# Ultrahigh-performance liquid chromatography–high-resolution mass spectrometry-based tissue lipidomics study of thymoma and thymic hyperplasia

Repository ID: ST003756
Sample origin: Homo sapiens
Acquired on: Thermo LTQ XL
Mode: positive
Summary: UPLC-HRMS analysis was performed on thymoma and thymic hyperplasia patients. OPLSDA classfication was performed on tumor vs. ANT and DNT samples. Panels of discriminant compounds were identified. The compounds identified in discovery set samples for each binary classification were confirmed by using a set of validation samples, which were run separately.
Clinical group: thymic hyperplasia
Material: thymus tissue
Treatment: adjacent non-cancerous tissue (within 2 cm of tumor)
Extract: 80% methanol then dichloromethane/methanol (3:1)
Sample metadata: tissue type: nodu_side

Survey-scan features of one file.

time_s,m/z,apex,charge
4,178.037,2.4e3,-
5,232.050,2.2e3,-
8,385.340,4.2e3,-
8,385.363,1.9e3,-
9,965.999,2.2e3,-
9,330.264,2.1e3,-
9,393.291,1.9e3,-
9,241.502,1.6e3,-
9,230.124,1.5e3,-
10,352.320,1.7e3,-
10,229.200,1.6e3,-
10,270.316,1.4e3,-
10,128.107,1.4e3,-
11,198.235,6.3e3,-
11,161.108,1.8e3,-
12,147.055,2.3e3,-
12,338.322,1.7e3,-
12,225.197,1.5e3,-
12,618.239,1.5e3,-
12,373.342,1.4e3,-
12,214.180,1.4e3,-
13,428.384,2.0e3,-
13,362.151,1.7e3,-
15,482.368,1.8e3,-
17,146.081,2.0e3,-
18,156.139,2.0e3,-
18,241.506,1.4e3,-
19,141.114,2.7e3,-
19,136.061,1.5e3,-
19,210.197,1.4e3,-
20,239.147,1.6e3,-
20,177.031,1.4e3,-
20,198.154,1.4e3,-
21,325.065,1.5e3,-
22,339.337,2.7e3,-
22,334.112,2.2e3,-
22,548.409,2.0e3,-
22,270.316,1.9e3,-
22,325.220,1.6e3,-
22,498.461,1.5e3,-
23,198.235,7.1e3,-
23,137.071,1.7e3,-
24,117.146,1.8e3,-
25,482.368,2.3e3,-
25,384.392,2.2e3,-
25,389.397,1.8e3,-
25,618.253,1.6e3,-
26,429.367,4.3e3,-
26,429.429,3.9e3,-
26,384.313,3.1e3,-
26,384.385,3.1e3,-
26,429.451,2.9e3,-
26,128.107,1.7e3,-
26,336.311,1.7e3,-
27,384.369,5.9e3,-
27,429.433,5.7e3,-
27,384.364,5.7e3,-
27,336.326,4.8e3,-
27,767.686,4.1e3,1
27,430.396,3.1e3,-
27,384.378,3.0e3,-
27,352.321,2.6e3,-
27,384.400,2.3e3,-
27,860.561,2.1e3,-
27,384.308,2.0e3,-
27,471.451,1.8e3,-
27,388.253,1.7e3,-
29,198.238,7.5e3,-
29,443.419,5.6e3,1
29,890.250,4.3e3,-
29,428.336,3.7e3,-
29,429.337,3.3e3,-
29,464.372,2.9e3,-
29,384.380,2.7e3,-
29,802.200,2.3e3,-
29,302.306,2.3e3,-
29,816.875,2.0e3,-
29,229.199,1.7e3,-
29,618.247,1.7e3,-
29,315.434,1.5e3,-
30,384.324,3.9e3,-
30,434.323,2.3e3,-
30,380.316,2.1e3,-
30,904.928,2.1e3,-
30,362.151,1.8e3,-
30,272.259,1.7e3,-
30,301.126,1.6e3,-
31,162.113,5.5e3,-
31,430.420,3.9e3,-
31,675.675,3.6e3,1
31,284.332,3.4e3,-
31,152.071,3.0e3,-
31,204.123,2.9e3,-
31,860.900,2.9e3,-
31,875.573,2.9e3,-
31,846.223,2.7e3,-
31,384.302,2.5e3,-
31,121.124,2.4e3,-
31,151.097,2.2e3,-
31,198.124,2.2e3,-
31,919.598,1.8e3,-
32,200.106,3.1e3,-
33,116.081,7.0e3,-
33,198.235,7.0e3,-
33,406.917,2.9e3,-
33,115.086,2.6e3,-
33,136.061,2.4e3,-
33,144.982,1.8e3,-
34,338.331,7.5e3,-
34,322.238,2.5e3,-
34,152.947,1.5e3,-
34,159.113,1.5e3,-
35,156.150,4.7e3,-
35,185.165,3.6e3,-
35,143.154,2.7e3,-
35,232.050,2.6e3,-
35,432.237,2.3e3,-
35,159.149,2.3e3,-
35,438.347,1.5e3,-
35,147.055,1.4e3,-
36,160.181,2.2e3,-
37,114.055,2.2e3,-
37,432.280,1.8e3,-
37,144.065,1.7e3,-
37,177.038,1.6e3,-
37,137.107,1.6e3,-
38,285.014,2.0e3,-
38,153.033,1.5e3,-
38,238.050,1.5e3,-
39,200.096,3.8e3,-
39,966.009,2.6e3,-
39,334.908,2.6e3,-
39,139.086,1.9e3,-
39,132.113,1.7e3,-
40,128.107,2.0e3,-
40,110.008,1.9e3,-
40,116.126,1.9e3,-
40,124.087,1.6e3,-
42,127.123,2.4e3,-
43,117.146,2.5e3,-
44,385.361,3.7e3,-
44,526.394,2.0e3,-
44,146.081,2.0e3,-
45,200.102,5.1e3,-
45,429.367,2.8e3,-
45,296.259,1.7e3,-
45,497.405,1.5e3,-
46,141.139,3.6e3,-
46,357.356,1.8e3,-
46,548.909,1.7e3,-
46,225.197,1.5e3,-
47,275.278,4.9e3,-
47,429.346,3.8e3,-
47,312.362,3.1e3,-
47,114.110,2.5e3,-
47,340.348,2.1e3,-
47,816.875,2.0e3,-
47,116.126,1.8e3,-
47,241.510,1.8e3,-
47,200.104,1.7e3,-
47,950.983,1.5e3,3
48,336.326,5.8e3,-
48,384.318,3.2e3,-
48,326.378,2.7e3,-
48,570.421,2.2e3,-
48,398.987,2.0e3,-
48,906.946,2.0e3,-
48,471.380,1.8e3,-
48,364.342,1.4e3,-
49,429.435,4.9e3,-
49,384.382,3.3e3,-
49,768.688,2.8e3,-
49,197.129,1.7e3,-
49,432.280,1.5e3,-
50,384.325,5.6e3,-
50,471.415,3.9e3,-
50,338.325,3.1e3,-
50,919.600,2.3e3,-
50,389.396,2.2e3,-
50,460.355,1.9e3,-
50,302.305,1.9e3,-
51,488.393,4.1e3,-
51,152.071,3.5e3,-
51,442.399,3.2e3,-
51,205.086,3.0e3,-
51,270.316,2.9e3,-
51,504.380,2.7e3,-
51,393.291,2.6e3,-
51,362.326,2.3e3,-
51,428.384,2.0e3,-
51,387.356,2.0e3,-
51,618.265,1.9e3,-
51,337.329,1.9e3,-
51,487.039,1.9e3,-
51,429.480,1.6e3,-
52,198.234,7.5e3,-
52,331.340,4.1e3,-
52,429.356,3.6e3,-
52,860.565,2.8e3,3
52,921.625,2.0e3,-
52,802.534,1.8e3,-
52,144.081,1.7e3,-
52,548.407,1.7e3,-
52,374.364,1.6e3,-
52,792.926,1.5e3,-
53,767.686,6.4e3,-
53,423.306,4.1e3,-
53,107.352,2.8e3,-
53,298.347,2.1e3,-
53,105.069,1.9e3,-
53,684.203,1.7e3,-
53,965.642,1.6e3,-
53,179.064,1.5e3,-
53,258.170,1.5e3,-
54,384.372,6.6e3,-
54,384.321,5.2e3,-
54,384.378,3.9e3,-
54,323.176,3.3e3,-
54,453.387,2.9e3,-
54,831.553,2.8e3,-
54,315.444,2.2e3,-
54,362.151,2.1e3,-
54,471.452,2.1e3,-
54,354.337,2.0e3,-
54,444.398,2.0e3,-
54,328.285,1.9e3,-
54,906.957,1.8e3,3
54,498.462,1.7e3,-
54,128.107,1.5e3,-
56,200.098,5.6e3,-
56,415.389,5.3e3,-
56,416.373,3.1e3,-
56,339.337,3.0e3,-
56,800.392,2.9e3,-
56,355.368,2.7e3,-
56,431.383,2.5e3,-
56,877.595,2.4e3,-
56,384.401,2.4e3,-
56,334.112,2.3e3,-
56,112.075,1.8e3,-
56,115.086,1.7e3,-
57,675.675,5.9e3,1
57,388.393,5.9e3,-
57,429.352,4.3e3,-
57,178.037,3.7e3,-
57,338.319,3.1e3,-
57,966.038,2.7e3,-
57,787.522,2.2e3,-
57,384.392,2.1e3,-
57,845.889,2.0e3,3
57,789.669,1.9e3,-
57,241.512,1.8e3,-
57,319.304,1.8e3,-
57,161.107,1.7e3,-
57,198.313,1.6e3,-
58,434.323,4.5e3,-
58,831.215,3.2e3,-
58,325.066,2.3e3,-
58,124.058,2.2e3,-
58,384.303,2.1e3,-
58,428.384,2.1e3,-
59,385.338,4.4e3,-
59,429.367,4.0e3,1
59,384.314,3.4e3,-
59,432.414,3.0e3,-
59,339.332,2.8e3,-
59,425.373,2.1e3,-
59,318.943,1.4e3,-
60,517.428,1.7e3,-
60,432.237,1.7e3,-
60,325.220,1.4e3,-
61,413.266,3.2e3,-
61,455.420,2.9e3,-
61,800.373,2.7e3,-
61,160.133,2.4e3,-
61,384.398,2.2e3,-
61,388.253,2.1e3,-
61,124.087,2.0e3,-
62,338.322,3.0e3,-
62,458.402,2.7e3,-
62,908.594,1.8e3,-
63,356.316,6.0e3,-
63,429.344,4.1e3,-
63,338.335,3.5e3,-
63,174.055,3.4e3,-
63,272.938,2.8e3,-
63,875.571,1.9e3,-
64,401.373,6.0e3,1
64,401.409,5.3e3,-
64,370.295,1.7e3,-
64,216.159,1.7e3,-
65,357.355,2.0e3,-
65,693.131,1.9e3,-
65,139.058,1.7e3,-
65,570.419,1.6e3,-
65,105.069,1.4e3,-
66,430.420,3.4e3,-
66,127.086,1.8e3,-
66,504.381,1.7e3,-
66,158.081,1.6e3,-
66,429.240,1.6e3,-
67,114.110,2.6e3,-
67,142.050,2.0e3,-
67,354.337,1.4e3,-
68,338.333,6.0e3,-
68,516.424,4.9e3,-
68,429.356,3.0e3,-
68,906.945,2.6e3,-
68,936.641,1.9e3,-
68,163.133,1.4e3,-
69,172.064,4.9e3,-
69,966.042,2.1e3,-
69,179.064,1.8e3,-
69,159.113,1.5e3,-
71,384.370,3.2e3,-
71,117.146,2.4e3,-
71,132.113,1.9e3,-
71,114.055,1.6e3,-
72,198.231,6.7e3,-
72,127.123,2.1e3,-
72,862.916,1.8e3,-
72,171.069,1.4e3,-
73,200.097,5.3e3,-
73,341.998,1.4e3,-
74,184.181,5.8e3,-
74,429.362,3.2e3,-
74,384.401,2.6e3,-
74,344.228,2.3e3,-
75,385.340,4.4e3,-
75,362.151,2.2e3,-
76,486.470,4.5e3,-
76,800.381,3.0e3,-
76,159.149,2.4e3,-
76,384.315,2.2e3,-
76,137.071,1.8e3,-
76,158.097,1.8e3,-
76,121.120,1.5e3,-
77,102.124,3.4e3,-
77,384.372,2.7e3,-
77,526.393,1.8e3,-
77,257.109,1.4e3,-
78,520.331,2.0e3,-
78,285.014,1.8e3,-
79,105.069,2.5e3,-
79,618.292,2.0e3,-
79,241.522,1.5e3,-
79,498.463,1.5e3,-
80,156.150,3.1e3,-
80,237.087,1.9e3,-
81,384.363,5.2e3,-
81,429.437,2.8e3,-
81,338.317,2.1e3,-
81,160.133,1.8e3,-
81,210.197,1.8e3,-
81,339.331,1.6e3,-
83,200.099,4.7e3,-
83,128.107,2.0e3,-
83,467.300,1.8e3,-
83,476.306,1.6e3,-
83,428.339,1.4e3,-
84,137.107,2.0e3,-
84,120.102,1.6e3,-
85,147.055,1.9e3,-
85,458.402,1.5e3,-
87,429.367,3.3e3,-
87,174.113,1.7e3,-
88,102.132,2.6e3,-
88,159.149,2.5e3,-
88,398.987,1.5e3,-
89,198.225,5.4e3,-
90,152.947,2.5e3,-
90,177.030,1.6e3,-
90,191.023,1.4e3,-
92,430.419,1.5e3,-
93,235.181,2.5e3,-
93,432.279,1.9e3,-
93,124.058,1.5e3,-
94,212.149,3.4e3,-
94,213.018,2.4e3,-
94,336.217,1.6e3,-
95,196.154,2.8e3,-
95,144.065,2.0e3,-
95,128.081,1.9e3,-
95,101.071,1.8e3,-
95,155.129,1.4e3,-
96,272.222,4.5e3,-
96,200.094,3.6e3,-
96,161.107,2.0e3,-
96,243.989,2.0e3,-
96,159.113,1.6e3,-
96,116.126,1.5e3,-
96,302.269,1.5e3,-
96,432.237,1.4e3,-
97,239.148,1.8e3,-
97,526.393,1.8e3,-
98,198.229,5.9e3,-
98,385.341,2.0e3,-
98,366.971,1.8e3,-
98,190.106,1.7e3,-
98,429.437,1.6e3,-
